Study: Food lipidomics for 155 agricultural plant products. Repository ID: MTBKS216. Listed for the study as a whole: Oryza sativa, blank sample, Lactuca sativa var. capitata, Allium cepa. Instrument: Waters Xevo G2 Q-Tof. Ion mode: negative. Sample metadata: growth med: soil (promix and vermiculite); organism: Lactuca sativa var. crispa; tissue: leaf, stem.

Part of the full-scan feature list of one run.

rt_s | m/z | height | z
368 | 106.039 | 2.3e2 | -
369 | 883.658 | 5.0e2 | 1
369 | 898.677 | 3.0e2 | -
369 | 726.653 | 2.6e2 | -
369 | 137.011 | 1.8e2 | -
369 | 902.692 | 4.8e2 | -
369 | 901.681 | 2.5e2 | -
369 | 889.685 | 2.2e2 | -
370 | 876.663 | 4.5e2 | -
370 | 696.477 | 4.2e2 | -
370 | 904.677 | 3.4e2 | -
370 | 843.584 | 3.2e2 | -
370 | 590.525 | 6.2e2 | -
370 | 793.678 | 4.0e2 | -
370 | 897.676 | 3.8e2 | -
371 | 850.637 | 6.5e2 | 1
371 | 798.657 | 4.4e2 | -
371 | 710.654 | 4.2e2 | -
371 | 913.653 | 2.6e2 | -
372 | 842.594 | 5.3e2 | -
372 | 792.684 | 2.5e2 | -
372 | 1223.846 | 2.4e2 | -
372 | 123.056 | 2.1e2 | -
372 | 761.586 | 3.9e2 | -
372 | 937.532 | 3.2e2 | -
372 | 505.466 | 2.7e2 | -
373 | 912.683 | 3.7e2 | -
373 | 121.041 | 3.5e2 | -
373 | 485.287 | 3.0e2 | -
373 | 939.525 | 2.4e2 | -
373 | 794.677 | 2.0e2 | -
373 | 1097.735 | 1.7e2 | -
373 | 872.670 | 5.9e2 | -
373 | 691.444 | 2.6e2 | -
373 | 877.651 | 5.0e2 | -
373 | 898.685 | 4.8e2 | -
373 | 672.466 | 3.9e2 | -
373 | 134.036 | 3.0e2 | -
373 | 825.634 | 2.5e2 | -
374 | 897.676 | 4.4e2 | -
374 | 910.666 | 4.1e2 | -
374 | 1032.772 | 3.5e2 | -
374 | 1128.750 | 3.1e2 | -
374 | 762.602 | 3.0e2 | -
374 | 934.714 | 2.5e2 | -
374 | 940.691 | 2.5e2 | -
374 | 144.883 | 2.2e2 | -
374 | 916.672 | 3.3e2 | -
374 | 1092.750 | 5.0e2 | -
374 | 904.669 | 4.1e2 | -
374 | 773.654 | 3.5e2 | -
374 | 772.660 | 6.0e2 | -
374 | 1127.734 | 5.2e2 | 1
374 | 877.674 | 3.5e2 | -
375 | 826.621 | 6.4e2 | -
375 | 912.669 | 4.6e2 | -
375 | 911.688 | 4.4e2 | -
375 | 904.653 | 4.1e2 | 1
375 | 900.662 | 1.9e2 | -
375 | 106.041 | 3.8e2 | -
375 | 601.515 | 1.9e2 | -
375 | 961.717 | 1.7e2 | -
375 | 872.659 | 5.9e2 | -
375 | 945.739 | 4.7e2 | -
375 | 876.645 | 3.0e2 | -
375 | 691.426 | 2.8e2 | -
375 | 144.880 | 3.6e2 | -
375 | 888.671 | 3.3e2 | -
375 | 852.636 | 3.2e2 | -
375 | 935.707 | 1.8e2 | 1
376 | 870.552 | 7.2e2 | -
376 | 938.537 | 3.1e2 | -
376 | 195.813 | 2.7e2 | -
376 | 902.685 | 3.2e2 | -
376 | 1092.743 | 3.0e2 | -
376 | 934.702 | 2.7e2 | -
376 | 875.643 | 7.1e2 | -
376 | 916.686 | 4.9e2 | -
376 | 827.638 | 2.3e2 | -
377 | 861.629 | 4.0e2 | -
377 | 197.810 | 2.3e2 | -
377 | 938.631 | 2.1e2 | -
377 | 932.677 | 2.0e2 | -
377 | 937.523 | 4.1e2 | -
377 | 477.466 | 2.4e2 | -
377 | 802.547 | 3.2e2 | -
377 | 878.649 | 2.2e2 | -
378 | 109.039 | 6.5e2 | -
378 | 587.502 | 4.5e2 | -
378 | 195.809 | 4.0e2 | -
378 | 968.732 | 3.2e2 | -
378 | 453.461 | 2.6e2 | -
378 | 853.642 | 2.2e2 | -
378 | 912.686 | 2.0e2 | -
378 | 1030.756 | 5.2e2 | -
378 | 123.056 | 2.2e2 | -
378 | 199.802 | 2.2e2 | -
379 | 672.469 | 5.5e2 | 1
379 | 902.657 | 3.2e2 | -
379 | 1056.790 | 3.0e2 | -
